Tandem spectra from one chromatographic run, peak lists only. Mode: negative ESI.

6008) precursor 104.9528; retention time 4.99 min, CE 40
* [50.1651,35]
* [76.9637,42]
* [92.9588,100]
* [94.9557,42]

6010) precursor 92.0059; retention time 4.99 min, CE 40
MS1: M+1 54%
* [55.7082,100]

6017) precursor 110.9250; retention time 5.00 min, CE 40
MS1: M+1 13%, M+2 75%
* [68.9952,7]
* [110.9248,100]

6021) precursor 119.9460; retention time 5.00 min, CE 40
* [61.9872,100]
* [76.9645,13]
* [80.1398,5]
* [92.9590,53]

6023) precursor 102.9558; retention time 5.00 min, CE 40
* [64.5273,36]
* [92.9586,100]

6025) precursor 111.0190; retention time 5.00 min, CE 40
* [53.9057,14]
* [78.4379,15]
* [111.0191,100]

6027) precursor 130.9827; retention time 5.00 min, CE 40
* [97.8677,22]
* [101.9968,22]
* [102.9884,100]
* [115.9190,54]

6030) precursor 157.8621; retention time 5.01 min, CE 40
* [61.9872,67]
* [70.9977,9]
* [86.9927,18]
* [102.9876,28]
* [114.9876,18]
* [125.8721,6]
* [130.9826,100]
* [131.9839,6]
* [157.8633,10]

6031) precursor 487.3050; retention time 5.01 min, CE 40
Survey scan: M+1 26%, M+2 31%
* [62.1875,11]
* [67.8321,9]
* [86.2204,11]
* [100.0522,10]
* [487.3065,100]

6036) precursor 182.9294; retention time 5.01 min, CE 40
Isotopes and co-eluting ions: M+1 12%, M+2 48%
* [61.9873,100]
* [182.9294,51]

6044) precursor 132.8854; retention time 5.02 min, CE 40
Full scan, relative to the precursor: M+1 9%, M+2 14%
* [92.0245,4]
* [99.9253,4]
* [115.9196,3]
* [132.8856,100]

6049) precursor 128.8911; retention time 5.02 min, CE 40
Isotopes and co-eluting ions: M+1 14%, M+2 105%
* [61.9875,1]
* [102.9876,3]
* [110.1276,1]
* [128.8911,100]

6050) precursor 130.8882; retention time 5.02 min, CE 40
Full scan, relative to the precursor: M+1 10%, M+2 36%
* [102.9873,4]
* [107.1161,1]
* [115.9206,1]
* [130.8883,100]

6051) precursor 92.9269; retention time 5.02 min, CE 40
* [92.9268,100]

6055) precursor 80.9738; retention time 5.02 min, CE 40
* [80.4287,3]
* [80.9157,100]

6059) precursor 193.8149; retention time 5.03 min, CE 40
* [61.9873,6]
* [158.8461,11]
* [160.8414,100]
* [193.8158,4]

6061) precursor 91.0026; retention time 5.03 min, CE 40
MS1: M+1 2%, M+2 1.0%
* [91.0283,100]

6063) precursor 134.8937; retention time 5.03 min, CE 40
* [92.0241,4]
* [99.9247,5]
* [134.8932,100]

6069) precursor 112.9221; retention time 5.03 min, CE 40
* [59.0356,7]
* [97.9307,7]
* [102.9864,15]
* [112.9220,100]

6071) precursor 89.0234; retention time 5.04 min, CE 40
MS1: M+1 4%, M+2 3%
* [56.0804,1]
* [71.0128,2]
* [89.0233,100]

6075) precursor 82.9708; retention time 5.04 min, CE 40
* [52.0069,91]
* [55.9995,91]
* [60.0063,100]
* [74.9536,96]

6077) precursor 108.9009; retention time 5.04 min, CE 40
* [72.4402,94]
* [104.6318,81]
* [108.9011,100]

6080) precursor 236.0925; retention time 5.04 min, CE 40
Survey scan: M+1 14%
* [88.0394,78]
* [91.0541,11]
* [120.9533,3]
* [122.9500,7]
* [128.8911,8]
* [129.8925,4]
* [130.8882,59]
* [131.8892,16]
* [132.8853,42]
* [147.0444,9]
* [164.0713,6]
* [180.9406,4]
* [208.9391,7]
* [214.9705,6]
* [236.0928,100]

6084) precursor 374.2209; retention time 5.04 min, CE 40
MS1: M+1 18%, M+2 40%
* [50.3756,38]
* [79.2726,36]
* [80.7707,36]
* [374.2163,100]

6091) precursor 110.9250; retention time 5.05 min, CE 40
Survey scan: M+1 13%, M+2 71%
* [64.6980,6]
* [101.7696,7]
* [110.9249,100]

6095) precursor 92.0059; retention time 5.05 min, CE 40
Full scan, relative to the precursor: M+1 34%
* [80.0632,100]

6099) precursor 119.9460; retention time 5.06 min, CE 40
* [61.9873,100]
* [76.9643,9]
* [90.2740,5]
* [92.9590,58]

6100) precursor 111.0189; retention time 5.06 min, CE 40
* [110.8992,10]
* [110.9250,100]
* [111.0188,44]

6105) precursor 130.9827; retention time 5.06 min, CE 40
* [102.9874,100]
* [115.9196,53]

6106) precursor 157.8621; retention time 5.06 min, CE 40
* [61.9872,77]
* [70.9978,10]
* [86.9927,18]
* [102.9876,31]
* [114.9877,19]
* [125.8717,5]
* [130.9826,100]
* [131.9839,6]
* [157.8638,10]

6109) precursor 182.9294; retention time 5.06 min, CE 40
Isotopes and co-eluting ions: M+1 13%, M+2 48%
* [61.9872,100]
* [182.9292,56]

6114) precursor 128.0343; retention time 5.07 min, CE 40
* [60.8064,18]
* [80.1474,18]
* [124.5985,18]
* [128.0346,100]

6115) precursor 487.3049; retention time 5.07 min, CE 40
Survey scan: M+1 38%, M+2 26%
* [60.5129,11]
* [67.0863,12]
* [81.4295,12]
* [420.6937,17]
* [487.3033,100]

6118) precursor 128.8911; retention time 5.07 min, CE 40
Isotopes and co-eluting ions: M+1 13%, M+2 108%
* [61.9872,1]
* [102.9872,2]
* [128.8912,100]

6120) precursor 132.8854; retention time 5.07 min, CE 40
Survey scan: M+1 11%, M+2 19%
* [92.0242,3]
* [99.9249,3]
* [132.8856,100]

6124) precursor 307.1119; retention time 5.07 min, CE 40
* [61.9873,55]
* [61.9943,8]
* [91.0528,5]
* [128.8895,5]
* [130.8877,6]
* [132.8866,5]
* [148.9679,20]
* [164.9629,41]
* [192.9583,100]
* [193.9590,17]
* [194.9579,12]
* [215.8232,5]
* [229.1333,23]
* [303.0633,4]

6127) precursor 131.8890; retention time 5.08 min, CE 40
* [57.4897,6]
* [65.6579,7]
* [68.6464,7]
* [75.6317,7]
* [83.3829,7]
* [131.8892,100]

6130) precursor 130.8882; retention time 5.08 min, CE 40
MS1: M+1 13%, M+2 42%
* [80.0660,1]
* [102.9875,4]
* [130.8882,100]

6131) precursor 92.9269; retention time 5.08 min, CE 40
* [62.0812,4]
* [66.3096,4]
* [92.9270,100]

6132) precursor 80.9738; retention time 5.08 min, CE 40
* [50.2055,98]
* [59.1664,99]
* [64.8690,88]
* [69.4211,100]

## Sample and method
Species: Homo sapiens
MS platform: Thermo Q Exactive HF-X Orbitrap
This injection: material: gastric cancer cells; genotype: ESRP1 knockdown (shRNA); strain: SNU-668 Erastin-resistant; method: negative ion mode; treatment: Knockout; sample source: siESRP1_4
Study: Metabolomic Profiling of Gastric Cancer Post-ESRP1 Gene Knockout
